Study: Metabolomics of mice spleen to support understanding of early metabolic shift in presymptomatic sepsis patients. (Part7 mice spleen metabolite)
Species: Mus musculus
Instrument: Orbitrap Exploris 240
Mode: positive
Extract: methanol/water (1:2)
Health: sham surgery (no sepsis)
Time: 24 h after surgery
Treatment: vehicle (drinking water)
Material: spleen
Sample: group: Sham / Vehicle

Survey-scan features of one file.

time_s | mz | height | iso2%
330 | 593.354 | 2.8e5 | -
330 | 355.198 | 2.3e5 | -
330 | 320.175 | 1.8e6 | -
330 | 373.706 | 1.4e6 | -
330 | 389.690 | 9.6e5 | -
330 | 775.068 | 9.5e5 | -
330 | 310.140 | 9.4e5 | -
330 | 472.949 | 8.8e5 | -
330 | 708.920 | 7.9e5 | -
330 | 199.144 | 6.9e5 | -
330 | 746.403 | 6.4e5 | -
330 | 310.174 | 5.8e5 | -
330 | 152.057 | 5.4e5 | -
330 | 581.803 | 4.9e5 | -
330 | 581.553 | 4.8e5 | -
330 | 434.280 | 4.2e5 | -
330 | 748.443 | 3.3e5 | -
330 | 748.242 | 3.2e5 | -
330 | 748.042 | 3.1e5 | -
330 | 567.677 | 2.7e5 | -
330 | 497.274 | 2.6e5 | -
330 | 497.526 | 2.5e5 | -
330 | 662.697 | 2.3e5 | -
330 | 279.137 | 2.3e5 | -
331 | 219.134 | 1.5e6 | -
331 | 157.110 | 1.0e6 | -
331 | 196.118 | 1.0e6 | -
331 | 643.276 | 7.9e5 | -
331 | 387.272 | 7.6e5 | -
331 | 690.882 | 5.9e5 | -
331 | 402.271 | 4.1e5 | -
331 | 303.166 | 3.9e5 | -
331 | 460.924 | 3.9e5 | -
331 | 640.377 | 3.7e5 | -
331 | 325.148 | 3.6e5 | -
331 | 778.373 | 3.2e5 | -
331 | 322.653 | 2.5e5 | -
331 | 530.953 | 2.4e5 | -
331 | 357.250 | 2.3e5 | -
331 | 290.171 | 2.0e5 | -
332 | 485.188 | 1.9e6 | -
332 | 81.033 | 1.2e6 | -
332 | 281.053 | 1.0e6 | -
332 | 117.055 | 9.1e5 | -
332 | 470.146 | 5.8e5 | -
332 | 563.005 | 5.6e5 | -
332 | 99.044 | 5.2e5 | -
332 | 613.813 | 5.1e5 | -
332 | 818.416 | 5.1e5 | -
332 | 156.104 | 5.0e5 | -
332 | 137.087 | 4.6e5 | -
332 | 126.118 | 3.7e5 | -
332 | 233.113 | 2.9e5 | -
332 | 69.034 | 2.7e5 | -
332 | 650.374 | 2.6e5 | -
332 | 359.228 | 2.6e5 | -
332 | 187.108 | 2.5e5 | -
332 | 175.134 | 2.5e5 | -
332 | 343.022 | 2.3e5 | -
332 | 935.051 | 2.2e5 | -
332 | 286.176 | 2.0e5 | -
332 | 243.077 | 7.1e5 | -
332 | 359.240 | 6.4e5 | -
332 | 689.346 | 4.7e5 | -
332 | 276.155 | 4.3e5 | -
332 | 298.137 | 3.8e5 | -
332 | 818.750 | 3.6e5 | -
332 | 614.063 | 3.1e5 | -
332 | 360.214 | 2.9e5 | -
332 | 384.722 | 2.5e5 | -
332 | 369.716 | 2.3e5 | -
333 | 251.106 | 1.9e6 | -
333 | 227.139 | 1.1e6 | -
333 | 255.132 | 8.1e5 | -
333 | 282.142 | 7.3e5 | -
333 | 509.315 | 5.1e5 | -
333 | 408.176 | 4.9e5 | -
333 | 209.102 | 4.1e5 | -
333 | 429.731 | 4.1e5 | -
333 | 261.164 | 2.8e5 | -
333 | 340.150 | 2.2e5 | -
333 | 100.076 | 2.1e5 | -
334 | 373.281 | 2.2e6 | -
334 | 418.266 | 1.6e6 | -
334 | 171.113 | 1.2e6 | -
334 | 134.081 | 1.0e6 | -
334 | 474.304 | 8.6e5 | -
334 | 246.145 | 7.1e5 | -
334 | 565.675 | 5.1e5 | -
334 | 268.127 | 4.8e5 | -
334 | 389.251 | 4.7e5 | -
334 | 157.097 | 4.4e5 | -
334 | 403.230 | 3.8e5 | -
334 | 676.720 | 2.9e5 | -
334 | 714.236 | 2.3e5 | -
334 | 188.068 | 1.9e6 | -
334 | 149.060 | 1.7e6 | -
334 | 406.680 | 1.1e6 | -
334 | 266.011 | 9.4e5 | -
334 | 131.049 | 9.0e5 | -
334 | 421.256 | 8.0e5 | -
334 | 697.326 | 7.6e5 | -
334 | 373.208 | 7.4e5 | -
334 | 385.085 | 7.2e5 | -
334 | 405.228 | 6.7e5 | -
334 | 634.336 | 5.9e5 | -
334 | 317.182 | 5.2e5 | -
334 | 566.654 | 5.1e5 | -
334 | 103.054 | 4.3e5 | -
334 | 343.197 | 2.2e5 | -
335 | 436.256 | 1.1e6 | -
335 | 350.184 | 8.7e5 | -
335 | 373.256 | 8.4e5 | -
335 | 247.111 | 7.7e5 | -
335 | 349.167 | 7.1e5 | -
335 | 485.308 | 5.6e5 | -
335 | 390.214 | 5.5e5 | -
335 | 392.245 | 4.0e5 | -
335 | 819.446 | 2.9e5 | -
335 | 436.231 | 2.1e5 | -
335 | 208.133 | 2.1e5 | -
336 | 545.810 | 2.2e6 | -
336 | 968.805 | 1.6e6 | -
336 | 364.209 | 9.4e5 | -
336 | 271.109 | 8.4e5 | -
336 | 150.058 | 8.1e5 | -
336 | 786.429 | 6.9e5 | -
336 | 778.450 | 6.3e5 | -
336 | 452.740 | 6.2e5 | -
336 | 778.249 | 4.8e5 | -
336 | 393.250 | 3.3e5 | -
336 | 86.206 | 3.2e5 | -
336 | 819.246 | 3.2e5 | -
336 | 786.832 | 3.0e5 | -
336 | 384.772 | 3.0e5 | -
336 | 361.208 | 2.9e5 | -
336 | 974.802 | 2.9e5 | -
336 | 780.445 | 2.8e5 | -
336 | 974.552 | 2.7e5 | -
336 | 819.044 | 2.4e5 | -
336 | 779.641 | 2.3e5 | -
336 | 646.373 | 1.1e6 | -
336 | 646.540 | 1.1e6 | -
336 | 393.733 | 9.8e5 | -
336 | 424.230 | 7.4e5 | -
336 | 786.229 | 5.9e5 | -
336 | 779.842 | 5.7e5 | -
336 | 780.042 | 5.4e5 | -
336 | 646.874 | 5.3e5 | -
336 | 786.631 | 5.0e5 | -
336 | 646.206 | 5.0e5 | -
336 | 304.150 | 4.5e5 | -
336 | 780.244 | 4.4e5 | -
336 | 417.246 | 4.2e5 | -
336 | 562.316 | 4.2e5 | -
336 | 778.650 | 3.8e5 | -
336 | 602.387 | 3.5e5 | -
336 | 473.308 | 3.3e5 | -
336 | 778.850 | 2.7e5 | -
336 | 582.266 | 2.2e5 | -
336 | 730.835 | 2.1e5 | -
337 | 509.306 | 1.3e6 | -
337 | 213.160 | 1.0e6 | -
337 | 310.174 | 6.3e5 | -
337 | 418.230 | 5.3e5 | -
337 | 542.330 | 3.4e5 | -
337 | 382.163 | 3.1e5 | -
337 | 545.306 | 2.3e5 | -
337 | 423.235 | 2.1e5 | -
338 | 260.160 | 2.2e6 | -
338 | 801.251 | 1.9e6 | -
338 | 801.452 | 1.7e6 | -
338 | 801.051 | 1.6e6 | -
338 | 801.653 | 9.3e5 | -
338 | 800.850 | 8.0e5 | -
338 | 522.305 | 5.6e5 | -
338 | 282.142 | 5.5e5 | -
338 | 242.150 | 3.5e5 | -
338 | 667.711 | 3.4e5 | -
338 | 803.854 | 3.2e5 | -
338 | 670.884 | 3.2e5 | -
338 | 163.977 | 2.5e5 | -
338 | 804.255 | 2.5e5 | -
338 | 630.008 | 2.4e5 | -
338 | 685.391 | 2.4e5 | -
338 | 570.325 | 2.2e5 | -
338 | 749.182 | 2.1e5 | -
338 | 222.149 | 2.0e5 | -
338 | 496.256 | 1.7e6 | -
338 | 485.359 | 1.5e6 | -
338 | 283.129 | 1.3e6 | -
338 | 290.171 | 7.4e5 | -
338 | 316.212 | 7.4e5 | -
338 | 671.135 | 5.9e5 | -
338 | 384.685 | 5.6e5 | -
338 | 442.199 | 4.9e5 | -
338 | 318.166 | 4.8e5 | -
338 | 157.134 | 3.8e5 | -
338 | 796.430 | 3.7e5 | -
338 | 720.005 | 3.1e5 | -
338 | 225.121 | 3.1e5 | -
338 | 312.153 | 2.8e5 | -
338 | 788.651 | 2.8e5 | -
338 | 804.053 | 2.7e5 | -
338 | 522.627 | 2.7e5 | -
338 | 667.878 | 2.4e5 | -
338 | 654.540 | 2.3e5 | -
338 | 685.642 | 2.2e5 | -
338 | 796.230 | 2.1e5 | -
338 | 788.250 | 2.1e5 | -
339 | 399.266 | 1.7e6 | -
339 | 785.246 | 1.6e6 | -
339 | 786.049 | 1.5e6 | -
339 | 320.182 | 1.4e6 | -
339 | 136.076 | 1.4e6 | -
339 | 342.164 | 8.7e5 | -
339 | 347.177 | 7.2e5 | -
339 | 688.894 | 4.9e5 | -
339 | 291.074 | 3.9e5 | -
339 | 654.707 | 3.8e5 | -
339 | 236.092 | 3.5e5 | -
339 | 558.267 | 3.2e5 | -
339 | 688.644 | 2.7e5 | -
339 | 788.450 | 2.7e5 | -
339 | 475.288 | 2.6e5 | -
339 | 284.160 | 2.4e5 | -
340 | 302.196 | 2.1e6 | -
340 | 331.234 | 1.3e6 | -
340 | 542.837 | 8.8e5 | -
340 | 362.227 | 2.8e5 | -
340 | 374.203 | 2.1e5 | -
340 | 286.176 | 1.5e6 | -
340 | 692.044 | 1.1e6 | -
340 | 89.060 | 1.0e6 | -
340 | 133.086 | 1.0e6 | -
340 | 319.140 | 7.4e5 | -
340 | 217.105 | 6.3e5 | -
340 | 324.192 | 4.8e5 | -
340 | 547.309 | 4.3e5 | -
340 | 177.112 | 3.7e5 | -
340 | 303.132 | 3.3e5 | -
340 | 379.209 | 3.0e5 | -
340 | 345.212 | 2.7e5 | -
340 | 637.821 | 2.5e5 | -
340 | 479.500 | 2.1e5 | -
341 | 409.208 | 1.4e6 | -
341 | 401.287 | 1.1e6 | -
341 | 317.210 | 1.0e6 | -
341 | 132.102 | 6.5e5 | -
341 | 475.312 | 6.5e5 | -
341 | 536.804 | 5.4e5 | -
341 | 201.123 | 5.2e5 | -
341 | 398.142 | 5.1e5 | -
341 | 382.245 | 3.8e5 | -
341 | 449.790 | 3.4e5 | -
341 | 274.176 | 2.9e5 | -
341 | 189.123 | 2.7e5 | -
342 | 758.441 | 2.0e6 | -
342 | 241.116 | 1.4e6 | -
342 | 359.240 | 1.4e6 | -
342 | 947.548 | 1.3e6 | -
342 | 758.641 | 1.2e6 | -
342 | 757.839 | 1.1e6 | -
342 | 947.298 | 1.1e6 | -
342 | 496.628 | 8.1e5 | -
342 | 444.293 | 6.3e5 | -
342 | 173.128 | 6.3e5 | -
342 | 346.137 | 6.2e5 | -
342 | 947.047 | 6.0e5 | -
342 | 401.240 | 4.8e5 | -
342 | 488.320 | 4.0e5 | -
342 | 331.198 | 3.1e5 | -
342 | 357.213 | 2.9e5 | -
342 | 744.439 | 2.7e5 | -
342 | 631.868 | 2.5e5 | -
342 | 412.735 | 2.3e5 | -
342 | 314.115 | 2.1e5 | -
342 | 418.907 | 6.2e5 | -
342 | 345.250 | 3.8e5 | -
342 | 632.035 | 3.6e5 | -
342 | 608.971 | 2.9e5 | -
342 | 437.250 | 2.8e5 | -
342 | 627.857 | 2.8e5 | -
342 | 494.746 | 2.6e5 | -
342 | 613.998 | 2.5e5 | -
342 | 351.166 | 2.5e5 | -
344 | 318.202 | 1.4e6 | -
344 | 233.150 | 1.4e6 | -
344 | 778.049 | 9.3e5 | -
344 | 648.709 | 4.4e5 | -
344 | 213.160 | 3.4e5 | -
344 | 455.609 | 2.5e5 | -
344 | 478.807 | 2.5e5 | -
344 | 515.283 | 2.4e5 | -
344 | 530.282 | 2.3e5 | -
344 | 565.260 | 2.2e5 | -
344 | 305.171 | 2.0e5 | -
344 | 778.450 | 2.3e6 | -
344 | 340.198 | 2.2e6 | -
344 | 778.250 | 1.8e6 | -
344 | 72.081 | 1.8e6 | -
344 | 778.651 | 1.7e6 | -
344 | 225.121 | 1.4e6 | -
344 | 268.127 | 1.1e6 | -
344 | 960.049 | 1.0e6 | -
344 | 959.798 | 9.9e5 | -
344 | 768.240 | 9.7e5 | -
344 | 229.118 | 9.3e5 | -
344 | 599.677 | 9.1e5 | -
344 | 768.040 | 8.3e5 | -
344 | 768.441 | 8.1e5 | -
344 | 778.852 | 7.7e5 | -
344 | 972.811 | 7.4e5 | -
344 | 783.845 | 7.0e5 | -
344 | 104.071 | 6.4e5 | -
344 | 784.045 | 6.3e5 | -
344 | 317.161 | 6.2e5 | -
344 | 783.644 | 6.0e5 | -
344 | 406.274 | 5.9e5 | -
344 | 972.560 | 5.3e5 | -
344 | 767.839 | 5.2e5 | -
344 | 768.642 | 4.8e5 | -
344 | 654.028 | 4.3e5 | -
344 | 960.550 | 4.2e5 | -
344 | 346.197 | 3.9e5 | -
344 | 562.315 | 3.8e5 | -
344 | 228.134 | 3.8e5 | -
344 | 972.309 | 3.7e5 | -
344 | 475.746 | 3.7e5 | -
344 | 784.246 | 3.3e5 | -
344 | 352.198 | 3.3e5 | -
344 | 421.256 | 2.6e5 | -
344 | 648.542 | 2.5e5 | -
344 | 486.733 | 2.1e5 | -
345 | 286.176 | 2.1e6 | -
345 | 384.772 | 1.6e6 | -
345 | 373.281 | 5.2e5 | -
345 | 959.547 | 4.3e5 | -
345 | 256.850 | 3.6e5 | -
345 | 308.158 | 3.4e5 | -
345 | 783.445 | 3.1e5 | -
345 | 652.710 | 3.0e5 | -
345 | 505.226 | 2.6e5 | -
345 | 630.350 | 2.5e5 | -
345 | 456.762 | 2.3e5 | -
345 | 799.459 | 1.9e6 | -
345 | 442.267 | 1.8e6 | -
345 | 442.518 | 1.8e6 | -
345 | 607.327 | 1.8e6 | -
345 | 883.527 | 1.4e6 | -
345 | 788.450 | 1.3e6 | -
345 | 596.681 | 1.1e6 | -
345 | 666.718 | 9.2e5 | -
345 | 804.055 | 8.3e5 | -
345 | 804.255 | 8.1e5 | -
345 | 65.484 | 8.1e5 | -
345 | 606.991 | 7.6e5 | -
345 | 666.551 | 7.2e5 | -
345 | 803.854 | 6.7e5 | -
345 | 788.049 | 6.5e5 | -
345 | 788.851 | 6.2e5 | -
345 | 810.442 | 5.6e5 | -
345 | 380.193 | 4.8e5 | -
345 | 804.456 | 4.7e5 | -
345 | 614.654 | 4.6e5 | -
345 | 582.299 | 3.8e5 | -
345 | 804.656 | 3.7e5 | -
345 | 810.643 | 3.6e5 | -
345 | 666.385 | 3.3e5 | -
345 | 456.293 | 3.1e5 | -
345 | 300.202 | 3.0e5 | -
345 | 802.462 | 2.7e5 | -
345 | 810.843 | 2.7e5 | -
345 | 810.241 | 2.6e5 | -
345 | 485.235 | 2.5e5 | -
345 | 416.287 | 2.2e5 | -
345 | 455.997 | 2.2e5 | -
345 | 606.812 | 2.2e5 | -
346 | 281.150 | 1.9e6 | 7
346 | 788.249 | 1.2e6 | -
346 | 788.651 | 9.9e5 | -
346 | 162.076 | 8.6e5 | -
346 | 275.124 | 5.2e5 | -
346 | 802.662 | 4.1e5 | -
346 | 494.264 | 3.1e5 | -
346 | 333.724 | 3.1e5 | -
346 | 667.051 | 2.4e5 | -
346 | 657.378 | 2.1e5 | -
347 | 412.219 | 7.5e5 | -
347 | 401.287 | 6.5e5 | -
347 | 283.126 | 5.9e5 | -
347 | 446.272 | 4.8e5 | -
347 | 567.294 | 3.8e5 | -
347 | 360.213 | 3.8e5 | -
347 | 359.240 | 3.1e5 | -
347 | 571.314 | 3.0e5 | -
347 | 282.142 | 1.3e6 | -
347 | 242.100 | 1.3e6 | -
347 | 290.171 | 3.8e5 | -
347 | 373.208 | 3.6e5 | -
